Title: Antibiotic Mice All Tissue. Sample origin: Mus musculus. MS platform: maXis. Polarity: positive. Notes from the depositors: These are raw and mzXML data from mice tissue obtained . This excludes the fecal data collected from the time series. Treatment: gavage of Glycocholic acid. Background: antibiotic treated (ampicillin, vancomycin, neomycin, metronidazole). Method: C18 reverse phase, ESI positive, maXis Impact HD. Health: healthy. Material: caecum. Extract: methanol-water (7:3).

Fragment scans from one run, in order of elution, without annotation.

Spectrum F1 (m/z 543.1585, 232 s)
**over 20%** 146.0598, 174.0545
**5 to 20%** 147.0604, 162.0525, 192.0647, 190.0471, 109.0269, 116.0734
**up to 5%** 187.1016, 120.0796, 128.0501

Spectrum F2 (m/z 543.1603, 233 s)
**over 20%** 146.0607
**5 to 20%** 174.0524, 162.0566, 185.1667, 239.1775, 159.0901, 208.0618, 187.1057, 175.0347, 102.0555, 193.0998, 147.0488, 84.0820, 190.0447, 192.0779, 251.1439, 130.0684, 181.1026, 167.0811, 184.0590, 155.0355, 244.1664, 175.1197, 129.1349
**up to 5%** 141.0995, 300.1711, 287.1492, 139.0906, 178.1268, 283.1042, 201.1166, 114.0559, 177.0574, 246.0838, 197.1328, 458.1677

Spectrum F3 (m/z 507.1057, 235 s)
**over 20%** 228.0472, 256.0435
**5 to 20%** 229.0500, 331.0739, 274.0505
**up to 5%** 215.1403, 230.0410, 257.0445

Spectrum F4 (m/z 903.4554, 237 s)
**over 20%** 903.4557, 689.3220, 215.1364, 570.2723, 316.1861, 671.3110, 357.2173
**5 to 20%** 213.1205, 190.0499, 207.0689, 542.2655, 263.1372, 672.3173, 588.2885, 690.3311, 476.1978, 371.1858, 475.1938, 589.2961, 208.0679, 388.1523, 558.2209, 341.1735, 560.2898, 532.2286, 492.3069, 178.0556, 177.0535, 701.2101, 501.2676, 264.1474, 530.2254, 209.1268, 383.1106, 192.0468, 445.2273

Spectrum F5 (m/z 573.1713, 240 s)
**over 20%** 162.0546, 190.0498, 146.0591
**5 to 20%** 163.0580, 208.0590, 116.0715, 222.0775, 207.0634, 174.0578, 120.0799, 201.1254, 177.0554
**up to 5%** 109.0282

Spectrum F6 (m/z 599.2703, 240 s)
**over 20%** 136.0406, 116.0737
**5 to 20%** 263.1371, 511.2592, 147.0451, 213.0781, 120.0789, 265.1576, 224.0571, 200.1381, 136.0739, 137.0448, 266.1532, 132.0982, 249.1167, 295.1778, 221.1269, 273.1205, 175.0399, 190.0440, 228.1330, 86.0973, 141.1103, 188.0310, 177.0570, 211.1153, 268.0759, 206.0992, 267.1657, 213.1247, 201.1234, 130.0459, 181.0469, 155.1176, 180.0641, 415.1230

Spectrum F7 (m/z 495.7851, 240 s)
**over 20%** 205.1325, 187.1430, 120.0437
**5 to 20%** 233.1297, 398.1888, 169.0978, 493.2664, 270.1608, 269.1583, 165.0896, 299.1962, 477.2588, 206.1340, 480.2806, 188.1443, 141.1049, 209.0815, 181.0499, 380.1882, 185.1287, 215.1373, 211.1470, 213.1247, 147.0447, 156.0773, 144.1030, 207.1414, 334.2099, 368.2411, 352.2030, 208.1429, 188.0695, 239.1173, 251.0707, 177.0538, 408.1853

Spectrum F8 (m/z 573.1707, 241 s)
**over 20%** 162.0546, 190.0496
**5 to 20%** 208.0603, 207.0652, 222.0737, 175.0411, 163.0595
**up to 5%** 146.0612

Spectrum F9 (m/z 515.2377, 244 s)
**over 20%** 177.0546, 162.0544, 145.0282, 271.0566
**5 to 20%** 178.0565, 190.0501, 321.1815, 205.0802, 208.0589, 146.0375, 339.2003, 304.1559, 136.0719
**up to 5%** 229.1580, 222.1516, 126.0192, 221.1290, 135.1172, 203.1092, 302.1272, 276.1252

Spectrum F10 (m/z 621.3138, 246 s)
**over 20%** 540.0054, 477.9878, 558.0146, 263.1385
**5 to 20%** 475.9922, 393.9680, 313.1751, 311.1717, 120.0812, 116.0710, 455.9864, 541.0028, 229.1572, 329.1740, 415.9783, 252.1189, 352.9398, 218.1000, 331.1831, 216.0879, 413.9747, 295.1628, 330.1725, 331.9542, 539.9429, 353.9513, 395.9662, 351.9600, 339.1675
**up to 5%** 314.1750, 457.9913, 264.1451, 341.1679, 233.1658, 357.1655, 289.9450

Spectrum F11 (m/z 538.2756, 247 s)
**over 20%** 162.0934, 120.0813, 264.1199, 116.0688, 282.1344, 212.1272
**5 to 20%** 233.1646, 275.1730, 183.1156, 311.1747, 145.0283, 147.1170, 103.0563, 163.0927, 111.0835, 119.0479, 162.0469, 151.0365, 276.1741, 177.0541, 339.1834, 175.1115, 207.0639, 109.0267, 212.0986, 319.1860, 310.2175, 286.1156, 398.2031, 233.1266, 265.1237, 147.0410, 251.1478, 184.0753, 120.0487, 331.2047

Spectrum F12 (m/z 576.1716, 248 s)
**over 20%** 207.0649, 175.0377
**5 to 20%** 208.0655, 147.0471, 162.0553, 130.0844, 119.0488, 177.0563, 473.3054, 116.0674, 269.1402, 491.3204, 255.1668, 187.1112, 120.0824, 474.3029, 128.1068, 266.1606, 128.0710, 126.0223, 256.1664, 267.1277, 171.1151, 219.1012, 190.0488, 204.1045, 213.1222, 556.2936, 312.1788, 84.0838, 208.0943, 214.0704, 502.2817
**up to 5%** 338.1145, 169.1013, 327.1993

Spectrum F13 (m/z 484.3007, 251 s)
**over 20%** 177.0541, 484.2986, 156.0752, 145.0294, 110.0724, 438.2936, 466.2922
**5 to 20%** 420.2815, 178.0567, 98.9859, 137.0612, 173.1276, 421.2756, 265.1510, 136.0758, 467.2866, 117.0376, 193.1213, 440.3092, 109.1021, 120.0812, 95.0887, 309.1769, 121.0786, 86.0989, 95.0593, 195.1192, 309.2207, 107.0843, 174.1305, 169.0974, 196.1457, 147.0431, 151.1128, 294.2247, 302.1897

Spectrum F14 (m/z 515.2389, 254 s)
**over 20%** 177.0546, 145.0286, 126.0208
**5 to 20%** 178.0554, 337.2490, 462.2598, 321.1828, 355.2645, 148.1140, 304.1563, 248.1327, 209.1342, 197.1248, 173.1307, 175.1109, 229.1530, 213.1600, 215.1435, 319.2447, 338.2519
**up to 5%** 263.1437, 146.1102, 249.0955, 199.1492, 241.1889, 162.1360, 227.1446, 150.0653, 463.2715, 117.0354, 356.2664, 324.0943

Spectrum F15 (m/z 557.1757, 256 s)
**over 20%** 146.0602, 162.0539
**5 to 20%** 174.0556, 222.0753, 190.0476, 147.0635, 192.0642, 136.0408

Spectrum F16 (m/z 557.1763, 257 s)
**over 20%** 146.0598, 162.0561, 174.0537
**5 to 20%** 190.0469, 192.0643, 222.0739, 147.0645, 246.0770, 116.0719
**up to 5%** 337.2456, 128.0488, 175.0580

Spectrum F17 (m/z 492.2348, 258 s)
**over 20%** 120.0820, 116.0721, 184.0705, 202.1087, 233.1641
**5 to 20%** 227.1194, 126.0234, 144.0897, 234.1611, 177.0546, 124.9955, 315.0933, 203.0921, 121.0831, 178.0904, 230.0798, 252.0973, 215.1516, 222.0802, 282.2087, 269.1122, 265.1585, 247.1159, 438.2440, 144.0690, 268.0960, 165.0769, 149.0604, 490.3164, 126.0615, 184.1025, 103.0569, 183.0758, 213.1257, 218.0994, 329.1034

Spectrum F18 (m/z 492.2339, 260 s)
**over 20%** 120.0819, 116.0697, 184.0748
**5 to 20%** 410.2511, 202.1039, 184.0943, 249.1491, 121.0838, 123.0430, 233.1627, 103.0559, 163.0734, 351.1795, 221.1488, 315.0911, 187.1457, 472.2642, 165.0612, 180.0985, 263.1324
**up to 5%** 261.1594, 412.2408, 125.0591, 191.1113, 406.2044, 149.0611, 160.1227, 146.0607, 280.1000, 244.0734

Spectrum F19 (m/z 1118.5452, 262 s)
**over 20%** 441.2019, 442.2015, 265.1575
**5 to 20%** 177.0522, 443.2111, 207.0629, 291.1304, 334.1040, 516.3004

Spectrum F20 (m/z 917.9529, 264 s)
**over 20%** 529.2740, 798.4016, 917.9611, 246.1460, 199.1451, 530.2753, 699.3367, 313.1861, 229.1148, 207.0652
**5 to 20%** 799.4104, 432.2309, 301.1092, 700.3390, 352.1064, 499.2495, 441.2024, 480.2706, 371.1963, 600.2640, 628.2949, 853.4915, 171.1491, 798.3275, 601.2701, 412.1937, 417.1544, 209.0726, 362.2068, 462.2649, 284.0849, 173.1138, 484.1686, 471.2531, 681.3208, 360.1814

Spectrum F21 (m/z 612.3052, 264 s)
**over 20%** 171.1473, 187.1425, 263.1389, 130.0665, 199.1444, 229.1138, 351.1557, 323.1560, 228.1316, 284.1385, 272.1568, 462.2614
**5 to 20%** 246.1420, 207.0659, 499.2591, 101.0705, 301.1148, 352.1537, 216.1415, 210.0750, 84.0478, 256.1424, 501.1961, 179.0732, 214.1275, 120.0818, 235.1206, 159.0926, 188.1492, 187.0733, 208.0594, 284.0817, 265.1637, 383.2210, 118.0869, 215.1366

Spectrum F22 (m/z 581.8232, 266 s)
**over 20%** 185.1632, 213.1591
**5 to 20%** 175.1195, 228.1323, 120.0813, 263.1429, 86.0968, 327.2018, 262.1166, 575.3231, 186.1688, 235.1297, 475.2880, 234.1256, 198.0859
**up to 5%** 177.0518, 207.0718, 187.1741, 200.1397, 288.2106, 579.3568, 159.0902, 199.1499, 116.0769, 184.0742, 259.1104, 271.1793, 288.1699

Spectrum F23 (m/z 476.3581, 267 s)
**over 20%** 476.3513, 85.0304, 107.0868, 120.0814, 123.1153
**5 to 20%** 135.1155, 279.2316, 95.0864, 263.1339, 173.1306, 185.1254, 144.0976, 187.1376, 241.1387, 187.1092, 109.1054, 195.1339, 126.0648, 121.0842, 93.0707, 161.1359, 437.2212, 201.1189, 137.1344, 261.2184, 121.1022, 101.0664, 177.0505, 81.0721, 197.1323, 79.0558, 300.0882, 175.1438, 188.1529, 251.2346, 279.1411

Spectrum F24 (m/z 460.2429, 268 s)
**over 20%** 120.0812, 130.0479, 116.0694, 102.0558, 170.1161, 148.0582, 84.0462
**5 to 20%** 121.0847, 85.0265, 228.0526, 263.1466, 175.1476, 198.1107, 171.1152, 123.0882
**up to 5%** 119.0910, 110.0743, 149.0644, 103.0458, 145.0289

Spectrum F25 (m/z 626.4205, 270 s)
**over 20%** 623.0342, 181.0471, 624.0316
**5 to 20%** 541.0117, 167.0706, 227.1737, 184.0679, 209.0803, 177.0547, 110.0718, 298.2146, 622.0240, 541.9998, 147.0447, 213.1250, 479.0000, 477.9873, 414.1697, 150.0596, 212.1350, 608.3986, 199.1004, 125.0677, 120.0829, 196.0597, 163.0735, 185.1295, 370.2109, 247.1723, 265.1452, 189.0845, 187.1426, 399.2597, 188.0070, 321.1650, 305.2462

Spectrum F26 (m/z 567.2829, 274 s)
**over 20%** 261.1215, 197.1052
**5 to 20%** 310.1925, 192.0657, 259.1063, 262.1220, 565.3701, 177.1245, 311.1894, 277.1497, 205.0574, 263.1412, 182.0841, 198.1099, 233.1210, 208.0599, 275.1504
**up to 5%** 163.0512, 338.1788, 278.1890, 178.1292, 129.1091, 260.1082, 162.0540, 359.2281, 133.0959, 202.1089, 239.1151, 240.1032

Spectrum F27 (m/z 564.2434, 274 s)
**over 20%** 261.1229, 259.1069, 192.1035, 197.1075, 190.0526
**5 to 20%** 177.1249, 310.1935, 193.1013, 192.0666, 260.1132, 162.0576, 208.0633, 133.1017, 263.1417, 262.1221, 116.0719, 178.1320, 163.0553, 166.0617, 125.0998, 233.1272, 215.1439, 309.1660, 265.1935, 189.0916, 217.0756, 155.0784, 211.1447, 199.1791, 306.1873, 230.0664, 111.0781, 350.2077, 209.0617
**up to 5%** 130.0644, 168.0607

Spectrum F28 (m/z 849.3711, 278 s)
**over 20%** 177.0550, 439.1884, 411.1894, 326.2282, 323.0880, 147.0439, 308.2191, 585.2235
**5 to 20%** 440.1885, 437.1711, 615.2274, 132.1055, 207.0659, 215.1340, 557.2277, 480.2641, 178.0574, 586.2336, 218.1185, 849.3735, 482.2697, 389.1905, 412.1809, 190.0380, 151.0777, 412.2064, 315.1511, 328.2532, 177.0848, 334.0911, 465.1206, 587.2305, 217.1252, 317.2055, 120.0786, 266.1595

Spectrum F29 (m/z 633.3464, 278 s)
**over 20%** 264.1241, 265.1231
**5 to 20%** 147.1124, 344.2025, 377.2129, 177.0513, 405.1937, 178.0540, 229.1501, 147.0466, 207.0596, 231.1100, 341.1902, 146.0362, 405.1651, 267.1628, 311.1461, 378.1634, 369.1040, 518.2658, 359.1874, 419.1439, 140.0714, 156.1028, 243.1153, 201.1220, 127.0747, 208.0582, 213.0956, 226.1040, 259.1365, 452.2425, 352.2458, 200.1454, 201.1427, 414.1809

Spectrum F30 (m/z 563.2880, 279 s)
**over 20%** 225.1581, 253.1552, 181.1325, 177.0525, 263.1389, 116.0707, 226.1593, 209.1291
**5 to 20%** 273.1589, 120.0818, 311.1814, 466.1969, 145.0306, 264.1416, 319.1270, 254.1607, 420.1880, 147.0495, 301.1437, 160.0795, 400.2242, 86.0988, 233.1649, 182.1373, 169.1318, 274.1647, 561.3351, 229.1573, 273.1246, 356.2058, 225.1185, 146.0614, 188.1466, 535.2680, 117.0351, 228.0438

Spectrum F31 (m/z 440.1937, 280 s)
**over 20%** 177.0544, 145.0283
**5 to 20%** 178.0576, 319.1901, 265.1569, 323.0917
**up to 5%** 248.1225

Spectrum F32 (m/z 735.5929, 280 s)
**over 20%** 173.1286, 159.0932, 201.1232
**5 to 20%** 315.1637, 174.1275, 213.1223, 263.1410, 733.3741, 187.1443, 733.4271, 202.1320, 239.1385, 186.0912, 258.1607, 185.0815, 379.1897, 331.0829, 209.0774, 358.1268, 175.1287, 442.1906, 130.0665, 116.0742, 190.0525, 310.1858
**up to 5%** 474.1594, 262.1273, 516.2333, 207.0637, 187.0629, 200.1347, 175.0241, 482.2746, 158.0858, 327.2236, 87.0573

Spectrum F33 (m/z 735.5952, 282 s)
**over 20%** 173.1281, 159.0901, 201.1222
**5 to 20%** 130.0671, 174.1317, 263.1352, 202.1236, 239.1392, 733.3954, 158.0909, 386.2024, 315.1629, 211.1353, 358.1285
**up to 5%** 86.0944, 229.1641, 381.1796, 310.1740

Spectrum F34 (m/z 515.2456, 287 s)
**over 20%** 438.2811, 173.1292
**5 to 20%** 277.1797, 321.2095, 251.1380, 209.1076, 439.2816, 201.1239, 462.2770, 379.2106, 303.1952, 382.2032, 174.1302, 203.1027, 289.1541, 161.1322, 201.0840, 181.1040, 513.3376, 137.0738, 136.0847, 147.0412, 295.2299, 273.1510, 353.2080
**up to 5%** 320.1880, 233.1255, 313.1294, 301.1846, 275.1958, 505.2931, 337.2606, 177.0556, 371.2190, 181.0694, 445.2367

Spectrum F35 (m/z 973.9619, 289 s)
**over 20%** 245.1862, 376.2258, 245.1313
**5 to 20%** 973.9669, 377.2272, 217.1379, 86.0954, 907.9080, 489.3217, 490.3130, 246.1892, 900.3807, 785.8578, 833.3787, 851.3727, 358.2082, 908.4287, 235.1152, 215.1463, 851.8671, 852.3844, 378.2095, 430.1921, 512.2182, 588.2841, 374.1578, 476.2944, 482.2513, 730.3148, 786.3498, 899.3971, 116.0722
**up to 5%** 458.2033, 246.1451, 147.0293, 852.8746

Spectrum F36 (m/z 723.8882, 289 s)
**over 20%** 217.1158
**5 to 20%** 275.2012, 293.2041, 116.0745, 218.1228, 341.2200, 489.1991, 249.1050, 362.1690, 256.0469, 213.1203, 164.1200, 398.2848, 299.1904, 721.3156, 208.0615, 387.1752
**up to 5%** 377.2582, 502.2900, 228.1393, 405.2358, 173.0237, 196.1072, 199.1490, 199.1774, 209.0699, 318.0775, 350.2142, 627.3453, 153.0887, 177.0349, 397.2349, 544.2448, 133.1089, 229.1510, 445.2115

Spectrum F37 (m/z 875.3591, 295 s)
**over 20%** 177.0551, 291.1313, 565.1998
**5 to 20%** 417.1531, 593.1885, 292.1327, 439.1786, 167.0697, 681.2870, 181.0475, 857.3619, 265.1552, 235.1002, 208.0622, 682.3159, 243.1262
**up to 5%** 178.0550, 594.1562, 242.1491, 440.1828, 669.2959, 133.0330, 233.0844, 61.0505, 223.1158, 858.3569

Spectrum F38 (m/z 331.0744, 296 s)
**over 20%** 228.0463, 182.0606, 229.0502
**5 to 20%** 194.0606, 183.0618, 199.0377, 200.0408, 167.0747, 166.0646
**up to 5%** 231.0482, 257.1195, 196.0699

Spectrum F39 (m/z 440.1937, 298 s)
**over 20%** 177.0542
**5 to 20%** 145.0296, 325.1088, 178.0614, 351.0804
**up to 5%** 120.0811

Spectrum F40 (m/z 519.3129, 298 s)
**over 20%** 519.3133, 447.2906
**5 to 20%** 448.3078, 195.1152, 299.1825, 156.0785, 310.1936, 175.1473, 159.0838, 177.0930, 184.0805, 190.0965, 107.0540, 263.1240, 199.0210, 408.2779, 300.1011, 144.0521, 245.1860, 148.0022, 384.1383, 129.1461, 172.0429, 179.0695, 348.2601, 516.2902, 231.1356, 183.0927, 135.0836, 139.0363, 342.2133, 118.0407, 147.1096, 110.0687, 370.1945, 231.0254
